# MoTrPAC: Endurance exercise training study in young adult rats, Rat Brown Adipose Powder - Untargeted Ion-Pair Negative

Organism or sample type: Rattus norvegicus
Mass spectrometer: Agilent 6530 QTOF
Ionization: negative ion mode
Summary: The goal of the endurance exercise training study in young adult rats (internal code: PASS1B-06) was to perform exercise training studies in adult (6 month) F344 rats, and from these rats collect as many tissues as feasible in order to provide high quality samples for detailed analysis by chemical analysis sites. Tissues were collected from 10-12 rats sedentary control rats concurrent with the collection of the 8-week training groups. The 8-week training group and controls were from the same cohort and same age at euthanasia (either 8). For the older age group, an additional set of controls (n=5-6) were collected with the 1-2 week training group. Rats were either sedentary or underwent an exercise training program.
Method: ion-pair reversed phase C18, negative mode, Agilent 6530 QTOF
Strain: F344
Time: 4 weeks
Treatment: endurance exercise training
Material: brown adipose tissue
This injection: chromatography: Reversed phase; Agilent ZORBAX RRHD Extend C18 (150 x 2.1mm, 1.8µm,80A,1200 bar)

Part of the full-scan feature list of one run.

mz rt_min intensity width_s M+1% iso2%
259.002 11.72 2.8e3 15 - -
1104.177 11.72 2.5e3 8 43 21
784.149 11.74 7.2e3 6 48 -
380.033 11.74 2.6e3 5 - -
357.313 11.76 3.5e3 8 33 -
756.184 11.77 4.1e3 6 38 -
201.023 11.79 9.8e3 6 12 -
485.334 11.81 2.4e3 9 - -
736.109 11.82 2.3e3 9 83 -
339.302 11.84 1.1e4 7 24 -
822.134 11.84 4.5e3 5 30 -
401.899 11.91 6.2e3 38 - -
244.986 11.91 5.4e3 9 - -
571.854 11.92 7.6e3 31 - -
180.990 11.92 2.6e3 9 - -
864.180 11.94 2.7e3 5 34 -
343.260 11.97 5.4e3 8 31 -
276.992 11.97 2.3e3 8 - -
656.832 11.99 7.3e3 30 - -
826.786 12.00 5.1e3 27 - -
357.313 12.00 3.1e3 9 24 -
509.190 12.00 2.2e3 9 - -
486.876 12.04 8.1e3 35 - -
1081.719 12.04 3.6e3 23 - -
996.742 12.05 4.3e3 27 - -
1166.696 12.05 3.4e3 13 - -
741.808 12.07 7.1e3 29 - -
911.764 12.07 4.7e3 26 - -
432.272 12.09 7.8e3 6 33 -
141.017 12.10 3.4e3 11 - -
143.992 12.10 3.3e3 10 - -
905.747 12.12 3.6e3 7 - -
423.005 12.12 2.6e3 12 - -
390.000 12.12 2.5e3 6 - -
305.023 12.12 2.4e3 8 - -
381.011 12.14 6.4e3 9 16 -
480.860 12.14 4.8e3 20 - -
463.018 12.14 3.8e3 27 33 -
465.989 12.14 3.4e3 9 - -
770.199 12.14 3.0e3 6 43 -
858.133 12.15 6.9e3 6 32 19
299.007 12.15 6.5e3 14 - -
383.985 12.15 5.4e3 10 - -
222.953 12.15 4.8e3 14 - -
301.981 12.15 3.4e3 14 - -
219.978 12.17 9.0e3 11 - -
374.995 12.17 5.6e3 8 20 -
729.775 12.17 3.6e3 12 - -
559.821 12.17 3.4e3 10 - -
377.967 12.17 3.4e3 11 - -
456.999 12.17 3.1e3 9 - -
899.730 12.17 3.1e3 13 - -
459.970 12.17 2.8e3 7 - -
937.092 12.17 2.3e3 5 - -
474.843 12.19 3.1e3 6 - -
984.708 12.19 2.5e3 18 - -
310.905 12.20 5.7e3 19 - -
644.797 12.20 3.1e3 13 - -
395.882 12.22 6.9e3 22 - -
814.753 12.22 3.0e3 14 - -
389.241 12.25 4.9e3 9 - -
119.036 12.27 2.6e3 10 - -
848.149 12.29 3.5e3 7 - -
427.354 12.29 2.8e3 5 - -
430.329 12.30 4.1e3 6 25 -
820.769 12.30 3.9e3 24 - -
242.176 12.32 4.2e3 5 - -
386.230 12.32 2.4e3 7 - -
565.838 12.34 5.0e3 34 - -
276.993 12.34 2.8e3 10 - -
243.899 12.34 2.2e3 20 - -
1160.680 12.34 2.2e3 25 - -
343.260 12.35 2.2e3 7 - -
210.150 12.37 6.5e3 6 26 -
408.056 12.37 4.3e3 6 - -
735.792 12.37 4.3e3 33 - -
226.145 12.37 2.2e3 5 - -
650.814 12.39 4.4e3 34 - -
990.725 12.40 3.1e3 15 - -
249.032 12.40 3.0e3 5 - -
1075.701 12.40 2.7e3 12 - -
431.229 12.40 2.2e3 8 - -
465.017 12.42 2.6e3 19 - -
924.126 12.45 3.3e3 6 35 -
833.130 12.45 2.4e3 5 - -
414.261 12.47 1.0e4 5 28 -
872.147 12.47 6.0e3 7 33 21
1009.103 12.47 3.4e3 6 - -
903.075 12.47 2.4e3 6 33 -
405.228 12.49 3.5e3 6 - -
408.202 12.49 2.7e3 6 - -
387.024 12.50 2.6e3 46 - -
545.027 12.54 2.4e3 17 - -
463.026 12.55 2.5e3 15 - -
294.986 12.59 3.4e3 6 - -
495.027 12.59 2.5e3 55 - -
682.225 12.64 8.5e3 6 28 28
510.254 12.64 7.6e3 5 29 -
852.179 12.64 3.7e3 7 40 -
776.474 12.64 2.9e3 7 52 -
937.157 12.64 2.8e3 6 46 -
760.479 12.65 1.1e4 6 49 21
599.260 12.65 5.1e3 8 24 -
767.202 12.65 5.0e3 6 23 -
704.416 12.65 4.2e3 6 - -
1022.134 12.65 2.3e3 6 - -
454.051 12.67 3.2e3 5 - -
484.376 12.67 2.7e3 6 35 -
487.026 12.67 2.5e3 11 - -
609.036 12.70 2.7e3 18 - -
525.281 12.72 4.7e3 5 34 -
545.032 12.72 2.9e3 10 - -
499.015 12.72 2.2e3 22 49 -
405.017 12.74 2.6e3 52 - -
479.021 12.74 2.4e3 7 43 101
473.010 12.74 2.4e3 6 - -
343.261 12.74 2.2e3 21 - -
431.027 12.75 2.6e3 30 - -
463.019 12.75 2.4e3 37 - -
543.033 12.75 2.4e3 15 - -
329.194 12.77 2.8e3 8 - -
553.034 12.77 2.4e3 8 - -
391.005 12.79 2.4e3 39 - -
519.030 12.80 2.8e3 24 - -
567.026 12.80 2.4e3 24 - -
541.032 12.82 2.2e3 18 - -
864.181 12.84 1.2e4 6 38 13
886.162 12.84 3.4e3 7 43 -
661.036 12.84 2.2e3 8 - -
595.032 12.85 3.4e3 13 - -
527.031 12.85 2.7e3 26 - -
503.026 12.85 2.2e3 22 - -
437.021 12.87 2.7e3 33 - -
431.287 12.87 2.4e3 8 - -
587.034 12.90 2.7e3 16 - -
629.041 12.90 2.3e3 6 - -
501.024 12.92 3.7e3 39 - -
469.027 12.92 3.1e3 30 - -
593.025 12.92 2.7e3 13 - -
503.018 12.92 2.7e3 12 - -
441.007 12.92 2.6e3 6 - -
400.245 12.92 2.2e3 4 - -
465.011 12.94 3.3e3 46 - -
615.037 12.94 3.3e3 11 - -
473.015 12.94 3.0e3 12 - -
449.020 12.94 2.2e3 23 - -
461.024 12.94 2.2e3 11 - -
537.028 12.95 3.1e3 14 - -
401.338 12.95 2.9e3 5 - -
523.025 12.95 2.7e3 17 - -
423.010 12.95 2.7e3 39 - -
453.012 12.95 2.5e3 21 - -
539.034 12.95 2.3e3 31 - -
679.035 12.97 2.5e3 8 - -
743.043 12.97 2.4e3 17 43 -
465.021 12.97 2.4e3 46 - -
447.021 12.97 2.2e3 42 - -
349.238 12.99 3.7e3 4 - -
545.028 12.99 3.1e3 14 - -
497.021 12.99 3.1e3 43 - -
611.032 12.99 3.1e3 24 - -
491.018 12.99 2.7e3 16 - -
440.224 12.99 2.6e3 5 - -
739.039 12.99 2.4e3 9 - -
558.328 13.00 5.1e3 5 37 -
428.276 13.00 3.4e3 6 - -
441.002 13.00 3.2e3 6 - -
555.352 13.00 2.5e3 4 - -
625.029 13.02 3.5e3 23 - -
487.018 13.04 4.6e3 56 - -
519.021 13.04 4.2e3 36 - -
455.016 13.04 3.9e3 44 - -
451.020 13.04 2.8e3 19 - -
503.024 13.04 2.3e3 6 - -
445.011 13.05 2.3e3 9 - -
507.029 13.07 2.4e3 25 - -
343.261 13.07 2.3e3 9 - -
681.028 13.09 3.5e3 14 - -
525.028 13.09 3.1e3 12 - -
481.020 13.09 2.8e3 14 - -
461.015 13.09 2.7e3 31 - -
401.339 13.10 4.0e3 5 - -
533.028 13.10 3.7e3 37 - -
527.024 13.10 3.6e3 15 - -
143.108 13.10 3.5e3 6 - -
493.023 13.10 2.6e3 17 - -
496.275 13.10 2.4e3 10 - -
332.183 13.10 2.4e3 4 - -
542.332 13.10 2.3e3 4 - -
251.096 13.12 7.2e3 5 - -
385.270 13.12 4.3e3 7 - -
457.015 13.12 2.6e3 20 - -
674.050 13.12 2.3e3 5 - -
523.017 13.14 3.3e3 18 - -
495.022 13.14 2.9e3 8 - -
475.017 13.14 2.5e3 11 - -
644.034 13.14 2.4e3 14 - -
439.015 13.14 2.2e3 16 - -
563.026 13.15 4.2e3 62 - -
511.023 13.15 3.5e3 42 - -
